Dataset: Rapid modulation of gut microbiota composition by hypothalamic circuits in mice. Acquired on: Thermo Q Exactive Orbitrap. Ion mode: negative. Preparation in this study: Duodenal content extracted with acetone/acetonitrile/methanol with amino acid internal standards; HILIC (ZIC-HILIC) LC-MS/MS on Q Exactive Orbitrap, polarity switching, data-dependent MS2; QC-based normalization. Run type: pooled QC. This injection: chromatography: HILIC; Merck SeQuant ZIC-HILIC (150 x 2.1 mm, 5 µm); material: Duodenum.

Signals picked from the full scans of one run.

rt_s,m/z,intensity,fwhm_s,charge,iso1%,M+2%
1361,119.0362,3.1e4,35,-,-,-
1361,183.8492,3.0e4,52,-,-,-
1364,191.8559,7.4e5,145,-,-,-
1364,185.8665,4.9e5,142,-,-,-
1364,68.9958,4.7e5,23,-,-,-
1364,90.9811,4.0e5,19,-,-,-
1364,146.9398,3.1e5,348,-,-,-
1364,207.9191,2.5e5,119,-,-,-
1364,91.0266,2.5e5,26,-,-,-
1364,127.0162,2.0e5,683,-,-,-
1364,143.8661,1.2e5,148,-,-,-
1364,326.9035,1.0e5,100,-,-,-
1364,96.9611,8.1e4,78,-,-,-
1364,229.0053,7.2e4,23,-,-,-
1364,92.9287,6.2e4,129,-,-,-
1364,265.9504,6.0e4,158,-,-,-
1364,292.8961,4.6e4,87,-,-,-
1364,159.0673,4.4e4,19,-,-,-
1364,163.9300,3.9e4,129,-,-,-
1364,303.2328,3.7e4,168,-,-,-
1364,315.8335,3.5e4,81,-,-,-
1364,195.9066,3.4e4,35,-,-,-
1364,146.0280,2.1e4,26,-,-,-
1367,224.9091,1.3e5,81,-,-,-
1367,316.9212,4.6e4,103,-,-,-
1367,386.8413,3.9e4,32,-,-,-
1367,255.9218,3.2e4,45,-,-,-
1371,90.9799,2.0e5,16,-,-,-
1371,394.8910,4.1e4,148,-,-,-
1371,177.9534,2.9e4,26,-,-,-
1371,155.8753,2.6e4,61,-,-,-
1374,258.9155,2.2e5,110,-,-,-
1374,188.9339,8.9e4,80,-,-,-
1374,316.8745,5.0e4,74,-,-,-
1374,172.9423,4.0e4,71,-,-,-
1374,243.0622,3.0e4,68,-,-,-
1374,333.8648,2.7e4,19,-,-,-
1374,180.0676,2.3e4,32,-,-,-
1377,265.8770,7.0e4,90,-,-,-
1377,143.0362,4.1e4,58,-,-,-
1377,254.0155,2.7e4,48,-,-,-
1377,163.0410,2.4e4,48,-,-,-
1377,187.1093,2.1e4,26,-,-,-
1380,141.8690,2.4e5,132,-,-,-
1380,190.8594,1.1e5,93,-,-,-
1380,158.9796,9.5e4,71,-,-,-
1380,229.0059,6.8e4,32,-,-,-
1380,127.9405,4.1e4,39,-,-,-
1380,216.8850,3.4e4,19,-,-,-
1380,114.0207,3.2e4,42,-,-,-
1380,144.0677,3.1e4,42,-,-,-
1380,182.9222,3.0e4,23,-,-,-
1380,82.0413,3.0e4,42,-,-,-
1380,140.0366,2.9e4,36,-,-,-
1384,68.9958,4.5e5,36,-,-,-
1384,158.8477,2.2e5,161,-,-,-
1384,121.9453,2.0e5,345,-,-,-
1384,94.0121,6.7e4,412,-,-,-
1384,224.9998,6.2e4,71,-,-,-
1384,102.9496,5.8e4,77,-,-,-
1384,204.9250,5.8e4,152,-,-,-
1384,160.9633,4.3e4,119,-,-,-
1384,123.0627,4.1e4,16,-,-,-
1384,300.9012,2.4e4,19,-,-,-
1387,231.9438,1.0e5,123,-,-,-
1387,135.9219,5.0e4,77,-,-,-
1387,104.0363,3.9e4,84,-,-,-
1387,342.8774,3.0e4,16,-,-,-
1390,129.0319,5.0e4,110,-,-,-
1393,91.0157,1.6e5,29,-,-,-
1393,110.0261,3.4e4,32,-,-,-
1397,289.9018,3.2e4,45,-,-,-
1400,182.9804,6.4e4,49,-,-,-
1400,264.9342,4.9e4,39,-,-,-
1400,145.9509,4.6e4,123,-,-,-
1400,173.9664,4.3e4,45,-,-,-
1400,159.9663,2.7e4,29,-,-,-
1403,180.9739,2.3e5,403,-,-,-
1403,209.9495,6.1e4,45,-,-,-
1403,126.0210,6.0e4,26,-,-,-
1403,238.9319,5.3e4,155,-,-,-
1403,99.0095,3.6e4,23,-,-,-
1403,91.0975,3.5e4,42,-,-,-
1403,158.0582,3.3e4,52,-,-,-
1406,235.9263,4.3e4,58,-,-,-
1406,149.0255,3.0e4,55,-,-,-
1406,186.8648,2.9e4,23,-,-,-
1406,187.9350,2.3e4,36,-,-,-
1409,90.9811,3.5e5,19,-,-,-
1409,62.9853,3.8e4,203,-,-,-
1413,268.9194,5.4e4,84,-,-,-
1413,158.0833,3.9e4,45,-,-,-
1413,152.9970,2.7e4,49,-,-,-
1416,262.9115,8.7e4,55,-,-,-
1416,112.0167,5.0e4,42,-,-,-
1416,330.8992,4.2e4,68,-,-,-
1416,312.9291,3.0e4,29,-,-,-
1419,91.0276,3.4e5,45,-,-,-
1419,247.8925,1.3e5,55,-,-,-
1419,328.9039,1.1e5,55,-,-,-
